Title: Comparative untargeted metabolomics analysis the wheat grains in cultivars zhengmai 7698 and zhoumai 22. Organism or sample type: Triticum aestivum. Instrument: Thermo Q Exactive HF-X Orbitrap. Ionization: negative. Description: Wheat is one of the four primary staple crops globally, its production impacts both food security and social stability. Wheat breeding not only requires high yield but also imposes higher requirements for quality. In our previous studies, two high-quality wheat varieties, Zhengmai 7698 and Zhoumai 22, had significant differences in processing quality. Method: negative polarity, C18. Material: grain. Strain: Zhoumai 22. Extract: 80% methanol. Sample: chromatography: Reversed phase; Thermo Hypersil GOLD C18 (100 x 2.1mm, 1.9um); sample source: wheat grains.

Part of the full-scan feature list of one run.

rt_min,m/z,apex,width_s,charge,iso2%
5.51,299.0141,3.9e6,71,-,-
5.51,845.2515,3.8e6,4,1,-
5.51,283.0860,3.5e6,5,-,-
5.51,743.2564,3.3e6,6,1,-
5.51,479.2138,3.3e6,11,-,-
5.51,331.0210,3.2e6,62,-,-
5.51,223.0193,3.2e6,39,-,-
5.51,905.2341,2.7e6,4,1,-
5.51,691.2341,2.5e6,4,-,-
5.51,171.0063,2.3e6,53,-,-
5.51,511.1439,1.8e6,3,-,-
5.51,393.2760,1.7e6,6,-,-
5.51,333.1095,1.7e6,4,-,-
5.51,531.2452,1.7e6,13,-,-
5.51,335.1350,1.6e6,11,-,-
5.51,693.2047,1.5e6,3,-,-
5.51,521.0895,1.5e6,3,-,-
5.51,449.1481,1.4e6,5,-,-
5.51,903.2967,1.3e6,4,-,-
5.52,181.0502,4.0e6,5,-,-
5.52,241.1193,3.2e6,5,-,-
5.52,195.0070,2.9e6,32,-,-
5.52,775.2824,2.9e6,5,1,-
5.52,615.1702,2.7e6,5,-,-
5.52,203.0920,1.5e6,4,-,-
5.53,250.9949,6.5e6,13,-,-
5.53,805.2940,5.8e6,5,1,-
5.53,161.0812,5.7e6,4,-,-
5.53,211.0973,4.8e6,4,-,-
5.53,319.0942,2.3e6,7,-,-
5.53,847.3042,2.1e6,4,1,-
5.53,207.0076,1.9e6,20,-,-
5.53,529.2295,1.9e6,5,-,-
5.53,471.1507,1.6e6,4,-,-
5.53,745.2717,1.5e6,4,-,-
5.53,343.1192,1.5e6,3,-,-
5.53,343.0827,1.3e6,2,-,-
5.54,130.0863,8.5e6,6,-,-
5.54,577.1570,6.4e6,5,1,-
5.54,245.0932,4.3e6,5,-,-
5.54,745.2357,3.6e6,5,1,-
5.54,271.0207,3.1e6,40,-,-
5.54,817.2946,2.7e6,5,-,-
5.54,305.1239,2.1e6,4,-,-
5.54,585.1602,1.8e6,4,-,-
5.54,707.2576,1.7e6,5,-,-
5.54,1213.3602,1.6e6,3,-,-
5.54,803.2785,1.5e6,5,-,-
5.54,238.0696,1.5e6,3,-,-
5.54,381.1923,1.5e6,2,-,-
5.54,781.2217,1.5e6,4,-,-
5.54,197.0423,1.4e6,4,-,-
5.55,563.1775,8.2e6,5,1,-
5.55,136.0156,7.3e6,4,-,-
5.55,365.1819,7.1e6,5,-,-
5.55,162.9977,6.4e6,19,-,-
5.55,319.0856,4.8e6,4,-,-
5.55,174.9977,3.9e6,19,-,-
5.55,227.1287,3.6e6,7,-,-
5.55,223.0974,3.6e6,5,-,-
5.55,113.0597,3.5e6,5,-,-
5.55,409.2827,3.3e6,8,-,-
5.55,443.1927,3.1e6,10,-,-
5.55,451.0676,2.7e6,9,-,-
5.55,387.2029,2.2e6,11,-,-
5.55,137.0010,2.0e6,26,-,-
5.55,247.0194,2.0e6,45,-,-
5.55,501.1975,1.9e6,4,-,-
5.55,230.1396,1.9e6,4,-,-
5.55,341.0667,1.6e6,8,-,-
5.55,417.1060,1.5e6,2,-,-
5.55,773.2656,1.4e6,5,-,-
5.56,399.0968,7.3e6,5,-,-
5.56,163.0393,7.2e6,4,-,-
5.56,237.0407,6.6e6,8,-,-
5.56,268.0807,4.2e6,5,-,-
5.56,433.1509,3.7e6,6,-,-
5.56,119.0491,2.9e6,5,-,-
5.56,641.2260,2.4e6,4,-,-
5.56,251.0925,2.4e6,4,-,-
5.56,228.0875,2.3e6,5,-,-
5.56,207.1024,1.5e6,4,-,-
5.56,537.1804,1.3e6,4,-,-
5.57,221.0453,5.2e6,5,-,-
5.57,409.0759,3.7e6,5,-,-
5.57,149.0963,3.6e6,8,-,-
5.57,387.1093,3.3e6,8,-,-
5.57,429.2134,3.2e6,17,-,-
5.57,134.0363,2.9e6,5,-,-
5.57,178.0265,2.6e6,5,-,-
5.57,428.1562,2.3e6,4,-,-
5.57,206.0819,2.2e6,4,-,-
5.57,239.1399,1.7e6,10,-,-
5.57,151.1120,1.5e6,3,-,-
5.57,691.2640,1.4e6,8,-,-
5.57,425.1436,1.4e6,6,-,-
5.57,481.2299,1.4e6,5,-,-
5.57,931.2892,1.3e6,4,-,-
5.58,158.0815,6.1e6,5,-,-
5.58,715.2253,6.0e6,5,1,-
5.58,357.0983,4.9e6,6,-,-
5.58,280.0828,4.2e6,5,-,-
5.58,401.0876,3.5e6,5,-,-
5.58,378.1770,3.2e6,6,-,-
5.58,491.1200,2.5e6,5,-,-
5.58,133.0285,2.1e6,5,-,-
5.58,135.0441,1.9e6,8,-,-
5.58,363.1303,1.9e6,6,-,-
5.58,125.0597,1.9e6,4,-,-
5.58,175.0757,1.7e6,3,-,-
5.58,291.1453,1.7e6,4,-,-
5.58,302.0646,1.6e6,3,-,-
5.58,559.2032,1.3e6,2,-,-
5.59,147.0806,8.4e6,5,-,-
5.59,165.0913,6.4e6,5,-,-
5.59,471.1848,5.1e6,4,1,-
5.59,771.2518,4.9e6,6,1,-
5.59,423.1879,3.6e6,5,-,-
5.59,685.2150,3.4e6,5,-,-
5.59,354.1018,2.5e6,5,-,-
5.59,214.1081,2.1e6,9,-,-
5.59,149.0599,1.9e6,4,-,-
5.59,521.1301,1.7e6,4,-,-
5.59,529.2060,1.7e6,2,-,-
5.59,567.1876,1.6e6,4,-,-
5.59,389.0834,1.6e6,2,-,-
5.59,571.3244,1.4e6,5,-,-
5.59,159.0058,1.3e6,35,-,-
5.60,623.1625,5.6e6,5,1,-
5.60,593.1521,5.1e6,5,1,-
5.60,385.0935,3.9e6,5,-,-
5.60,613.1548,2.8e6,5,-,-
5.60,519.1511,2.5e6,4,-,-
5.60,1155.3946,2.5e6,5,1,-
5.60,234.9834,2.4e6,11,-,-
5.60,727.2619,1.9e6,8,-,-
5.60,1109.3506,1.8e6,5,-,-
5.60,735.2155,1.7e6,6,-,-
5.60,173.0965,1.6e6,2,-,-
5.60,1139.3621,1.5e6,3,-,-
5.60,1273.3834,1.4e6,3,-,-
5.60,1095.3691,1.3e6,3,-,-
5.61,437.2761,7.5e6,10,1,-
5.61,741.2412,6.5e6,5,1,-
5.61,257.0046,5.4e6,49,-,-
5.61,981.2657,3.6e6,5,1,-
5.61,192.0661,2.2e6,5,-,-
5.61,705.2419,1.9e6,8,-,-
5.61,809.2653,1.8e6,4,-,-
5.61,207.0658,1.7e6,6,-,-
5.61,595.3237,1.5e6,7,-,-
5.61,641.2072,1.4e6,2,-,-
5.61,471.1282,1.3e6,3,-,-
5.62,391.2710,9.4e6,9,1,-
5.62,597.3395,3.8e6,7,1,-
5.62,417.1198,3.1e6,6,-,-
5.62,613.3349,2.7e6,6,-,-
5.62,469.1704,2.7e6,9,-,-
5.62,204.0663,2.5e6,4,-,-
5.62,405.2510,2.0e6,15,-,-
5.62,392.1717,1.9e6,4,-,-
5.62,627.2085,1.9e6,6,-,-
5.62,657.2201,1.9e6,4,-,-
5.62,335.1715,1.8e6,5,-,-
5.62,657.3251,1.6e6,5,-,-
5.62,763.2231,1.4e6,4,-,-
5.63,159.0655,4.8e6,5,-,-
5.63,437.1668,4.1e6,5,-,-
5.63,597.1984,3.6e6,6,-,-
5.63,169.0072,3.6e6,21,-,-
5.63,1327.3929,3.5e6,6,1,44
5.63,517.1388,3.3e6,5,-,-
5.63,401.1242,2.3e6,6,-,-
5.63,965.3092,2.2e6,5,1,-
5.63,439.1828,1.8e6,4,-,-
5.63,269.1396,1.6e6,12,-,-
5.63,929.2728,1.5e6,4,-,-
5.63,641.3305,1.4e6,4,-,-
5.63,199.0971,1.4e6,5,-,-
5.63,273.1345,1.3e6,5,-,-
5.63,552.3117,1.3e6,13,-,-
5.64,255.0259,3.5e6,33,-,-
5.64,215.0922,3.0e6,6,-,-
5.64,643.2399,2.2e6,12,-,-
5.64,223.1449,2.1e6,12,-,-
5.64,283.1187,2.1e6,11,-,-
5.64,757.2716,2.0e6,5,-,-
5.64,550.2957,1.3e6,12,-,-
5.65,273.0168,7.9e6,25,-,-
5.65,467.1537,7.2e6,5,1,-
5.65,441.1171,4.3e6,5,-,-
5.65,371.1139,3.8e6,6,-,-
5.65,175.1121,3.4e6,5,-,-
5.65,317.1606,2.6e6,6,-,-
5.65,329.1397,2.5e6,4,-,-
5.65,435.2607,2.4e6,25,-,-
5.65,435.1876,2.0e6,4,-,-
5.65,502.2664,1.8e6,10,-,-
5.65,447.1666,1.8e6,5,-,-
5.65,583.2196,1.6e6,6,-,-
